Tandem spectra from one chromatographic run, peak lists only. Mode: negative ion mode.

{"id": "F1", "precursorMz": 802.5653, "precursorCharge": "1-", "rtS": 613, "mz_array": [279.2336,255.2328,281.2497,253.2179,295.2650,327.2341,701.9063,60.9352,78.9580,60.9383,224.0682,168.0420,541.2224,438.2996], "intensity_array": [100,66,27,19,13,12,8,7,7,7,7,6,6,6]}

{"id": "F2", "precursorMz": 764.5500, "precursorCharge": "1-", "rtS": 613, "mz_array": [241.2176,255.2333,215.1705,303.2344,281.2497,301.2193,60.8870,78.9579,140.0103,259.2438,59.0127,283.2637,224.0683,196.0379], "intensity_array": [100,76,50,43,32,12,9,9,6,6,6,5,5,5]}

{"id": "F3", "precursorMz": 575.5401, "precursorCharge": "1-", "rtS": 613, "mz_array": [266.2491,529.5345,60.9383,215.2054,245.8090,94.1132,215.1400], "intensity_array": [100,83,72,29,29,29,28]}

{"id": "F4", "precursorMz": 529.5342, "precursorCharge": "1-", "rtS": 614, "mz_array": [266.2495,529.5352,223.2068,244.2661,240.2335,270.2826,241.2178,282.2441,499.5252,481.5143,497.5083,273.2927,60.9385,239.2386], "intensity_array": [100,31,29,27,19,14,13,13,10,8,6,5,5,5]}

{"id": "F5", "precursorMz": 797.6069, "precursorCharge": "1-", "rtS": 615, "mz_array": [288.2932,241.2178,60.9365,737.5869,224.0695,287.2851,701.3456,701.4639,168.0430,304.0522,110.9273,60.9394,719.9984,598.4908], "intensity_array": [100,33,5,4,3,3,3,2,2,2,2,2,2,2]}

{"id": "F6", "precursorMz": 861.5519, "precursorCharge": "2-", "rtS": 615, "mz_array": [861.5599,279.2336,215.2579,283.2643,241.0111,152.9951,215.2318,419.2555,222.9995,434.0226,301.6581,863.3572,493.4651,395.1011], "intensity_array": [100,77,70,68,40,20,16,15,12,12,10,8,7,7]}

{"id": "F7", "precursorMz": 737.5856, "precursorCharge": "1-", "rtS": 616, "mz_array": [288.2932,241.2175,215.2149,168.0428,78.9581], "intensity_array": [100,36,13,4,4]}

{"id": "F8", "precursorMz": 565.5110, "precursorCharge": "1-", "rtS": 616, "mz_array": [215.1985,169.9012,404.3461,229.2237,123.1588,221.9190,220.1030], "intensity_array": [100,6,6,6,6,6,6]}

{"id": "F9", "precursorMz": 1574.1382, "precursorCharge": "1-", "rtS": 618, "mz_array": [277.2180,281.2487,255.2335,283.2655,279.2329,267.2337,241.2184,710.3311,768.5606,269.2472,305.2461,730.5450,301.2159,309.2757], "intensity_array": [100,93,88,72,72,70,36,30,27,23,23,23,13,11]}

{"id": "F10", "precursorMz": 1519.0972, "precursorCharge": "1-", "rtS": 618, "mz_array": [327.2337,283.2424,328.2369,279.2316,196.0379,140.0117,710.3871,281.2474,462.2982,773.5369,307.2625,269.2475,255.2328,436.2847], "intensity_array": [100,43,31,22,17,16,15,15,14,14,14,14,13,12]}

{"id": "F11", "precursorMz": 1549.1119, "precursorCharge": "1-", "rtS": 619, "mz_array": [301.2182,283.2671,269.2487,255.2341,279.2336,327.2332,241.2164,302.2195,257.2272,710.2641,764.5302,328.2346,277.2164,765.5410], "intensity_array": [100,96,66,47,46,42,25,23,22,21,21,20,20,20]}

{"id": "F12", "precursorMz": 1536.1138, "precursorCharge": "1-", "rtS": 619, "mz_array": [283.2654,301.2181,281.2490,255.2340,267.2336,279.2338,241.2175,257.2265,269.2482,764.5289,730.5449,140.0117,480.3094,701.7876], "intensity_array": [100,97,53,52,51,42,33,24,19,17,14,11,10,9]}

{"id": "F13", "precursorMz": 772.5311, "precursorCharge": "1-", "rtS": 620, "mz_array": [327.2337,283.2428,78.9583,462.3005,140.0116,60.9361,196.0383,444.2910,702.0228,229.1966,499.2088,303.9328,648.8817,59.0130], "intensity_array": [100,58,45,39,26,22,21,14,13,13,13,11,11,11]}

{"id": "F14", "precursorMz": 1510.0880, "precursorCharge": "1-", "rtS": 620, "mz_array": [283.2649,301.2179,764.5229,257.2280,140.0116,255.2320,196.0380,480.3083,241.2165,710.2081,710.0676,267.2311,388.0791,281.2492], "intensity_array": [100,96,20,16,14,10,8,8,7,6,6,5,4,3]}

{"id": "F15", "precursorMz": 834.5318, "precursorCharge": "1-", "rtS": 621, "mz_array": [283.2649,152.9951,78.9580,419.2576,437.2682,60.9388,349.2769,96.9684,327.2308,701.3751,59.8945,402.2311,305.2477,112.0586], "intensity_array": [100,50,27,20,10,9,7,6,5,5,3,3,3,3]}

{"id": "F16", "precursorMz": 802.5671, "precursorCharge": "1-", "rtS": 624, "mz_array": [279.2335,255.2337,295.2642,281.2490,60.9447,710.7132,327.2318,710.8332,742.5391,283.2437,78.9579,189.1250,662.3165,522.7676], "intensity_array": [100,69,27,21,17,12,10,9,8,8,7,6,6,6]}

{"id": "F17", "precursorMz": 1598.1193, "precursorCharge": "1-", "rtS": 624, "mz_array": [301.2179,283.2652,255.2331,329.2493,764.5253,257.2258,285.2562,140.0113,196.0380,452.2773,701.7734,1580.0116,902.3604,1108.6576], "intensity_array": [100,90,58,56,32,18,17,12,10,9,8,6,6,5]}

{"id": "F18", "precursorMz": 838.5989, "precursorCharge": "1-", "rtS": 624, "mz_array": [329.2497,303.2327,78.9581,60.9363,778.5784,466.3323,60.9330,285.2656,152.9950,701.6679,744.9283,733.2628,362.9653,155.9504], "intensity_array": [100,66,26,25,21,18,16,15,13,13,11,11,11,9]}

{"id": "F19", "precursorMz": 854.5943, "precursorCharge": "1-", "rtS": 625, "mz_array": [331.2648,255.2332,277.2184,711.4384,281.2481,305.2494,60.9469,303.2356,168.0435,279.2358,283.2647,309.2797,60.9438,545.0977], "intensity_array": [100,63,17,17,16,15,14,13,11,9,9,8,8,8]}

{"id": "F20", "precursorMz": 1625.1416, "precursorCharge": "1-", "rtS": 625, "mz_array": [329.2491,281.2490,330.2527,285.2594,282.2522,283.2659,255.2331,267.2312,140.0111,196.0372,478.2921,301.6558,791.5400,301.2163], "intensity_array": [100,84,31,25,22,20,19,14,12,12,11,10,10,8]}

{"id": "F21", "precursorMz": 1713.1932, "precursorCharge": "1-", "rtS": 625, "mz_array": [283.2682,327.2334,818.5734,819.5762,328.2367,284.2660,508.3369,168.0431,301.7094,224.0686,712.1271,229.1959,327.1932,509.3461], "intensity_array": [100,88,38,34,23,22,14,13,9,9,8,6,6,6]}

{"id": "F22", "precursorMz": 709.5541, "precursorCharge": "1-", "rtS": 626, "mz_array": [288.2931,241.2175,140.0115,78.9580,196.0375,438.2632,60.9371], "intensity_array": [100,38,5,3,3,3,2]}

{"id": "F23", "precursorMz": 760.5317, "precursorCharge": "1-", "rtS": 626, "mz_array": [215.1228,327.2339,283.2427,78.9580,450.2998,140.0112,60.9048,255.2340,196.0379,59.0128,432.2916,229.1968,281.2498,253.2547], "intensity_array": [100,99,62,42,28,21,18,15,13,11,11,11,11,9]}

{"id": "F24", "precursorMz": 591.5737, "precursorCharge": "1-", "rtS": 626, "mz_array": [591.5735,215.1052,215.1314,60.9042,60.9011,218.1465,226.2332,114.1031,91.1192,160.0977], "intensity_array": [100,11,2,2,1,1,1,1,1,1]}

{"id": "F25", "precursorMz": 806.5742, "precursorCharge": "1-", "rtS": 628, "mz_array": [269.2491,329.2491,285.2587,78.9580,60.9350,59.0127,224.0683,168.0426,255.2338,301.7052,494.3257,152.9945,279.2331,231.2114], "intensity_array": [100,71,21,14,11,10,9,9,8,7,7,7,7,6]}

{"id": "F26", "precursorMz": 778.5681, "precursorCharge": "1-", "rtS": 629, "mz_array": [255.2333,269.2489,241.2169,329.2482,303.2340,710.7908,331.2645,295.2643,78.9580,718.5401,60.9462,710.9356,60.9432,140.0107], "intensity_array": [100,17,13,11,11,9,8,7,6,5,5,5,4,3]}

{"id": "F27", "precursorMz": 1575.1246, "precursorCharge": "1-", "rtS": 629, "mz_array": [277.2178,283.2650,278.2211,305.2490,740.5222,284.2658,255.2318,710.5086,741.5352,140.0114,306.2509,196.0373,279.2323,281.2458], "intensity_array": [100,49,26,14,13,10,8,8,7,6,5,5,5,5]}

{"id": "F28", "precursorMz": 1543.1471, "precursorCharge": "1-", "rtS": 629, "mz_array": [288.2931,241.2174,709.5532,287.2865,438.2610,710.5650,140.0117], "intensity_array": [100,36,10,5,4,3,2]}

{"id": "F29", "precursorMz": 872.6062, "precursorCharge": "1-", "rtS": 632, "mz_array": [255.2333,349.2750,78.9579,60.9382,702.1258,112.9849,303.2325,60.9412,359.7297,584.1951,158.0766,73.9739,78.9894], "intensity_array": [100,50,6,5,5,3,3,3,3,3,3,3,3]}

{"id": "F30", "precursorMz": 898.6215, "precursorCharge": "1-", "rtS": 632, "mz_array": [281.2492,349.2757,215.0544,215.0279,281.2151,78.9580,552.8333,81.9107,274.0074,496.8829,278.9362], "intensity_array": [100,41,39,17,7,7,4,4,4,4,4]}

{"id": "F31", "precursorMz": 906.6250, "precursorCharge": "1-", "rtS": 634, "mz_array": [311.2958,327.2333,281.2496,283.2442,430.3684,104.0060,597.2433], "intensity_array": [100,76,74,46,19,19,19]}

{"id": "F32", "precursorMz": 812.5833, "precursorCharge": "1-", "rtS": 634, "mz_array": [255.2334,349.2753,78.9581,168.0432,60.9369,60.9402,224.0707,701.7210], "intensity_array": [100,50,9,5,3,3,3,2]}

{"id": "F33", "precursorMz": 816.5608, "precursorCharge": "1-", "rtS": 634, "mz_array": [309.2806,281.2492,279.2333,269.2487,329.2509,327.2328,307.2640,267.2335,301.7074,60.9362,78.9580,283.2421,756.5579,196.0378], "intensity_array": [100,94,82,49,47,46,45,43,26,23,19,16,15,14]}

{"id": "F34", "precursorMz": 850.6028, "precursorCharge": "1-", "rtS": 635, "mz_array": [327.2328,283.2426,60.9380,255.2326,78.9581,701.7056,480.3455,96.9589,462.3411,546.8378,60.9408], "intensity_array": [100,39,32,27,24,21,19,19,17,15,14]}

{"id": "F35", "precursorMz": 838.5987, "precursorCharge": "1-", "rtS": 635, "mz_array": [281.2490,349.2760,168.0426,78.9579,301.2177,152.9950,283.2639,60.9399,349.2305,701.6180,224.0696], "intensity_array": [100,41,7,6,4,3,3,3,2,2,2]}

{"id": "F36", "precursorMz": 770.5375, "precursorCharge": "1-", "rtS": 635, "mz_array": [281.2491,335.2599,255.2330,78.9581,60.9390,140.0113,701.6115,168.0426], "intensity_array": [100,60,37,7,5,3,3,3]}

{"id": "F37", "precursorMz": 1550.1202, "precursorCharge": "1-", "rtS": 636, "mz_array": [283.2622,327.2337,790.5375,480.3133,196.0377,301.6555,709.8203,140.0112,229.1949,709.6904,255.2315,305.6953,695.6058,837.0212], "intensity_array": [100,98,31,19,12,12,12,11,7,7,6,5,4,4]}

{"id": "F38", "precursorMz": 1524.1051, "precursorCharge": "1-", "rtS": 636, "mz_array": [283.2679,327.2336,790.5398,140.0115,480.3095,710.7712,196.0383,710.9080,229.1957,283.2317,255.2323,132.2128,167.5664,329.2483], "intensity_array": [100,69,20,12,11,11,8,7,6,5,5,3,3,3]}

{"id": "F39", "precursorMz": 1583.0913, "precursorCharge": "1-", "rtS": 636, "mz_array": [283.2622,327.2342,284.2658,328.2344,140.0114,791.5463,710.8132,480.3089,196.0374,790.5513,229.1927,825.5705,308.0381,204.0133], "intensity_array": [100,75,27,25,16,12,11,11,9,8,7,6,6,6]}

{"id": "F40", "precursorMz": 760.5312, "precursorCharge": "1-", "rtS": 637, "mz_array": [327.2335,283.2433,78.9580,450.2964,281.2497,140.0112,196.0380,60.9401,432.2900,229.1954,59.0127,255.2341,253.2544,702.1587], "intensity_array": [100,56,49,42,31,21,20,18,18,18,16,15,12,12]}

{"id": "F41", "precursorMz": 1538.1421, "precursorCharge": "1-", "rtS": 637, "mz_array": [255.2333,281.2491,718.5416,744.5512,711.0015,480.3089,224.0680,168.0421], "intensity_array": [100,47,15,13,5,3,3,2]}

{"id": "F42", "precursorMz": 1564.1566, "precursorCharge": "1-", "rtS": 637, "mz_array": [281.2491,255.2335,744.5567,301.7041,168.0436,770.5744,718.5464,702.4979,770.4028], "intensity_array": [100,73,21,5,4,4,2,2,2]}

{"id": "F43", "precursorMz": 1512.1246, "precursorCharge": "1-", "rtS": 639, "mz_array": [255.2333,718.5399,711.5748,168.0426], "intensity_array": [100,16,3,2]}

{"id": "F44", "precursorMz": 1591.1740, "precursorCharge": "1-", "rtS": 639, "mz_array": [281.2491,255.2331,282.2527,771.5793,744.5610,745.5667,770.5728,219.0053,256.2345,168.0430,218.9807,283.2630,1279.3713], "intensity_array": [100,30,26,7,7,6,5,5,5,3,3,2,2]}

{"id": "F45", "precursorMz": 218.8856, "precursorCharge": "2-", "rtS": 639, "mz_array": [174.9900,60.9400,199.0000,198.9815,170.9873,178.9921,132.7242,61.8949,197.2217,62.2166,62.0932], "intensity_array": [100,68,46,38,38,37,25,24,23,23,23]}

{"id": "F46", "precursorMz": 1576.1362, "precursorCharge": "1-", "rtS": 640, "mz_array": [283.2687,327.2337,790.5438,283.2351,309.2805,480.3092,140.0113,196.0382,229.1955,281.2470,255.2325,816.5627,462.2972,823.4482], "intensity_array": [100,95,29,15,15,15,14,10,7,6,4,3,3,2]}

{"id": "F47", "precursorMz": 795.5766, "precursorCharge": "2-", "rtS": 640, "mz_array": [303.2336,304.2371,283.2652,284.2683,281.2489,282.2524,255.2338,795.5751,168.0430,256.2369,259.2419,224.0684,509.3446,745.5640], "intensity_array": [100,73,63,49,28,20,20,15,12,11,7,7,7,6]}

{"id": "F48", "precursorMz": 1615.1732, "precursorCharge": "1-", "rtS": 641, "mz_array": [281.2491,255.2332,303.2336,283.2650,215.3274,282.2529,744.5597,256.2354,304.2344,794.5794,795.5792,745.5650,168.0423,284.2660], "intensity_array": [100,65,62,48,44,20,15,14,14,13,12,12,8,8]}

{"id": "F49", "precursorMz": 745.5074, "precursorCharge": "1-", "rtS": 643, "mz_array": [281.2491,282.2524,255.2333,256.2372,78.9579,168.0423,224.0702,60.9367,701.7030], "intensity_array": [100,71,55,32,8,6,5,3,2]}

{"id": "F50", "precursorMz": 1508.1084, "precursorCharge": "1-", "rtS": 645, "mz_array": [301.2177,748.5288,329.2491,464.3156,257.2276,446.3029,140.0115,196.0379,203.1800,285.2587,436.2832,267.2679,283.2628,281.2473], "intensity_array": [100,31,24,21,18,9,8,8,6,6,5,4,4,4]}

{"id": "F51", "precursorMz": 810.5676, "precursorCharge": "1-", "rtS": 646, "mz_array": [349.2753,281.2490,78.9580,283.2642,140.0115,152.9951,60.9385,196.0379], "intensity_array": [100,41,7,6,6,4,3,2]}

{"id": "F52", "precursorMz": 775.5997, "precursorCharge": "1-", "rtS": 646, "mz_array": [78.9581,168.0426,715.5728,329.2505,330.2515,285.2590,60.9376,702.0969,286.2623,196.0380,60.9407,462.2991,140.0110,463.3061], "intensity_array": [100,71,50,34,25,11,10,8,8,8,8,8,7,7]}

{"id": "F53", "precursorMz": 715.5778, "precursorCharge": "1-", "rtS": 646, "mz_array": [78.9580,168.0426,715.5774,60.9389], "intensity_array": [100,79,40,3]}

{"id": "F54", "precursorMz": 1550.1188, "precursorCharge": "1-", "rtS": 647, "mz_array": [283.2681,327.2327,790.5504,281.2468,329.2488,140.0121,710.1885,480.3086,255.2328,196.0371,301.2138,1342.7593,533.1267,1359.5131], "intensity_array": [100,81,24,21,14,13,12,11,10,10,9,8,8,7]}

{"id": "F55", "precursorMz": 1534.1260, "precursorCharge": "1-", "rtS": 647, "mz_array": [329.2492,301.2170,285.2593,748.5331,436.2844,349.2722,196.0376,257.2260,774.5457,462.2987,140.0112,418.2716,464.3126,301.6517], "intensity_array": [100,33,25,22,18,11,10,10,9,9,7,7,6,5]}

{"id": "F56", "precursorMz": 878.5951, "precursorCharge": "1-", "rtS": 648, "mz_array": [283.2689,327.2335,349.2751,152.9958,78.9582,281.2494,702.1639,168.0414,224.0700,143.8247,661.8763,397.9202,117.1357], "intensity_array": [100,99,86,31,29,24,18,12,11,11,10,10,9]}

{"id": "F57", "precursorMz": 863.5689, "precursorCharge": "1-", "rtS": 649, "mz_array": [213.0147,60.9350,701.6182,60.9378,336.3869,787.5476,178.9026,310.0267,87.9468], "intensity_array": [100,80,76,45,45,43,38,38,36]}

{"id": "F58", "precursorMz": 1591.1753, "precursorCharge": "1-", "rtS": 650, "mz_array": [281.2490,279.2331,255.2330,283.2649,282.2536,280.2344,745.5634,744.5651,770.5849,256.2354,771.5736,612.8914,281.2168,168.0415], "intensity_array": [100,84,58,48,32,23,16,15,14,12,11,9,9,7]}

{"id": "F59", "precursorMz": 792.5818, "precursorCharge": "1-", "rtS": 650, "mz_array": [269.2491,255.2335,329.2483,283.2650,303.2336,309.2802,78.9581,140.0109,60.9350,196.0385,285.2630,284.2690,701.9601,732.5488], "intensity_array": [100,81,68,64,45,29,16,13,9,9,8,8,7,7]}

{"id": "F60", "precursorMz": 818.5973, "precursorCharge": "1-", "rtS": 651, "mz_array": [281.2490,269.2487,758.5728,329.2494,283.2656,303.2342,78.9581,309.2816,327.2306,60.9383,701.9476,168.0426,494.3194,808.9075], "intensity_array": [100,66,14,8,8,7,5,5,5,4,4,4,3,3]}

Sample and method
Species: Danio rerio
Mass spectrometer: Thermo Q Exactive HF-X Orbitrap
Study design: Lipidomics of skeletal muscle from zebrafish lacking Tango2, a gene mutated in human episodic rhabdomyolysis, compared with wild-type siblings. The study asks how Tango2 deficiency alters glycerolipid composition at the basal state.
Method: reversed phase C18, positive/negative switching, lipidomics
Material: muscle
Time: 4 weeks
Genotype: wild type
This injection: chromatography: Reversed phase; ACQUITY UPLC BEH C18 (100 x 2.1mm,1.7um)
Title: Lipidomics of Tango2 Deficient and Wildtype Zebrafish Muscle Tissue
